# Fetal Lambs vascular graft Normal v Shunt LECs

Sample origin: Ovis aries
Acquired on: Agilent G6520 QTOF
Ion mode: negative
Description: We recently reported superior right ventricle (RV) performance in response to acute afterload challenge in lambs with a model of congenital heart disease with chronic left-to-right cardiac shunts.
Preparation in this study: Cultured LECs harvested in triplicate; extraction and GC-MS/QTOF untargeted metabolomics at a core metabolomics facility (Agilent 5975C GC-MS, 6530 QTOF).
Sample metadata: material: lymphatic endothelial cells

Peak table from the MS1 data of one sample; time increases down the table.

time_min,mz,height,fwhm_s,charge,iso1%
2.16,699.512,1.3e3,13,-,-
2.18,846.617,2.7e3,11,1,58
2.18,869.615,2.6e3,11,-,-
2.18,1030.012,2.5e3,81,-,-
2.18,871.677,2.4e3,10,1,65
2.18,423.265,1.8e3,10,-,-
2.18,850.599,1.5e3,8,-,-
2.18,864.583,1.4e3,14,1,52
2.18,417.262,1.4e3,7,-,-
2.19,428.335,4.4e3,16,1,38
2.19,192.997,3.7e3,9,-,-
2.19,646.611,2.5e3,14,1,54
2.19,534.487,2.5e3,19,-,-
2.19,644.593,2.1e3,21,1,49
2.19,676.618,1.8e3,15,1,68
2.19,706.634,1.7e3,15,1,50
2.19,894.614,1.6e3,14,1,67
2.19,123.013,1.3e3,18,-,-
2.21,537.507,3.8e3,19,1,36
2.21,368.315,3.5e3,20,1,36
2.21,692.647,2.5e3,19,-,-
2.21,134.047,2.4e3,36,-,-
2.21,534.492,2.3e3,14,-,-
2.21,331.190,2.0e3,31,-,-
2.21,477.354,1.9e3,18,-,-
2.21,247.170,1.8e3,20,-,-
2.21,678.630,1.7e3,21,-,-
2.21,838.581,1.5e3,5,-,-
2.21,123.010,1.4e3,15,-,-
2.23,630.617,3.3e3,18,-,-
2.23,112.051,2.3e3,28,-,-
2.23,529.460,1.9e3,21,1,53
2.24,421.223,2.5e3,29,-,-
2.24,632.628,2.1e3,21,1,51
2.24,644.599,1.9e3,13,-,-
2.24,129.093,1.3e3,8,-,-
2.26,192.993,3.3e3,14,-,-
2.26,332.117,1.9e3,6,-,-
2.28,604.602,1.5e3,18,-,-
2.28,387.177,1.4e3,10,-,-
2.29,170.080,3.2e3,19,-,-
2.29,458.188,2.7e3,14,-,-
2.29,473.219,2.1e3,20,-,-
2.29,340.099,1.5e3,15,-,-
2.29,327.163,1.3e3,11,-,-
2.31,235.010,4.6e3,14,-,-
2.31,193.027,2.2e3,9,-,-
2.31,572.479,1.8e3,25,-,-
2.31,227.202,1.3e3,8,-,-
2.33,207.065,2.3e3,13,-,-
2.33,201.109,1.7e3,8,-,-
2.33,332.124,1.6e3,10,-,-
2.33,366.110,1.6e3,22,-,-
2.33,212.084,1.5e3,19,-,-
2.34,184.060,3.1e3,21,-,-
2.34,219.174,1.8e3,16,-,-
2.34,241.080,1.7e3,6,-,-
2.34,412.843,1.4e3,15,-,-
2.36,210.075,4.3e3,20,-,-
2.36,311.157,2.7e3,13,-,-
2.38,263.036,2.7e3,13,-,-
2.38,271.108,2.0e3,17,-,-
2.38,319.119,1.5e3,12,-,-
2.39,295.124,2.2e3,13,-,-
2.39,234.042,1.6e3,20,-,-
2.39,394.192,1.4e3,13,-,-
2.41,241.082,1.6e3,12,-,-
2.43,249.015,4.3e3,18,-,-
2.43,304.986,1.8e3,11,-,-
2.44,244.966,3.6e3,68,-,-
2.46,217.010,4.6e3,9,-,-
2.46,202.028,1.9e3,17,-,-
2.48,291.196,2.2e3,9,-,-
2.49,211.133,3.2e3,9,-,-
2.49,207.063,2.4e3,16,-,-
2.49,277.202,1.6e3,14,-,-
2.51,295.231,1.3e3,9,-,-
2.53,300.992,4.4e3,109,1,13
2.53,482.326,2.8e3,11,-,-
2.53,227.199,1.5e3,17,-,-
2.54,256.235,2.2e3,45,-,-
2.54,196.875,1.5e3,47,-,-
2.54,468.892,1.3e3,15,-,-
2.56,115.076,2.6e3,29,-,-
2.56,410.855,2.2e3,78,1,25
2.56,1033.987,1.8e3,107,-,-
2.56,129.091,1.7e3,46,-,-
2.56,293.185,1.6e3,7,-,-
2.56,171.100,1.4e3,8,-,-
2.56,819.622,1.4e3,7,-,-
2.56,406.867,1.4e3,14,-,-
2.58,216.925,2.8e3,21,-,-
2.58,408.860,2.1e3,59,-,-
2.58,220.921,1.9e3,20,-,-
2.58,172.956,1.9e3,11,-,-
2.58,304.988,1.8e3,26,-,-
2.58,182.964,1.6e3,54,-,-
2.58,994.031,1.6e3,75,-,-
2.59,958.971,4.1e3,19,-,-
2.59,305.218,3.8e3,20,-,-
